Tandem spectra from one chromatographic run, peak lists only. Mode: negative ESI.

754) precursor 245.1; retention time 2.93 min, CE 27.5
201.0; I=100

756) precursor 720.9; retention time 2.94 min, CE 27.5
270.0; I=23
312.1; I=10
360.1; I=100

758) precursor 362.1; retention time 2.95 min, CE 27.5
197.9; I=5
199.1; I=7
200.1; I=21
270.0; I=15
271.0; I=47
271.9; I=100
302.1; I=5
313.0; I=24
314.0; I=51
344.1; I=5

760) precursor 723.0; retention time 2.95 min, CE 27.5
270.0; I=20
271.1; I=8
312.0; I=9
360.0; I=100
361.0; I=32

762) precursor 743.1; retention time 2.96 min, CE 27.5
270.0; I=5
292.2; I=5
360.1; I=6
419.1; I=5
491.1; I=8
563.1; I=15
581.1; I=43
582.1; I=4
653.0; I=100
654.1; I=8

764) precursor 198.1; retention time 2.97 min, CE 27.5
180.9; I=100
182.0; I=6

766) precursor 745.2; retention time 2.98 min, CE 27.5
384.2; I=7
486.0; I=8
493.2; I=6
564.4; I=8
565.1; I=16
582.1; I=19
583.1; I=44
653.3; I=9
654.1; I=44
655.0; I=100

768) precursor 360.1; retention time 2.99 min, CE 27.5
198.0; I=22
270.1; I=100
300.1; I=5
312.0; I=39
324.1; I=7
341.9; I=7

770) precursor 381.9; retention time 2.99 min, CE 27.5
292.0; I=8
321.8; I=13
346.0; I=4
351.9; I=100
363.1; I=3
364.1; I=11
366.7; I=5

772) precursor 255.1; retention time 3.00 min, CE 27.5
211.0; I=3
212.0; I=29
213.1; I=5
240.0; I=100
241.1; I=14
255.1; I=8

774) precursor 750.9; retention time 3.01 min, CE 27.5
255.1; I=37
375.1; I=100

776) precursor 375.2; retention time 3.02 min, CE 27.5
255.1; I=100

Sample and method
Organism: Rattus norvegicus
MS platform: Thermo Q Exactive Orbitrap
Preparation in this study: Brain hemisphere flash frozen in liquid nitrogen; reversed phase ACE Excel 2 C18-PFP column (100 x 2.1 mm, 2 um); Thermo Q Exactive Orbitrap, positive and negative modes.
Method: negative mode, reversed phase C18-PFP
Material: brain tissue
Run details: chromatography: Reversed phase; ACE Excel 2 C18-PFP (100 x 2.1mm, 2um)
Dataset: Cocaine administration and withdrawal
Accession: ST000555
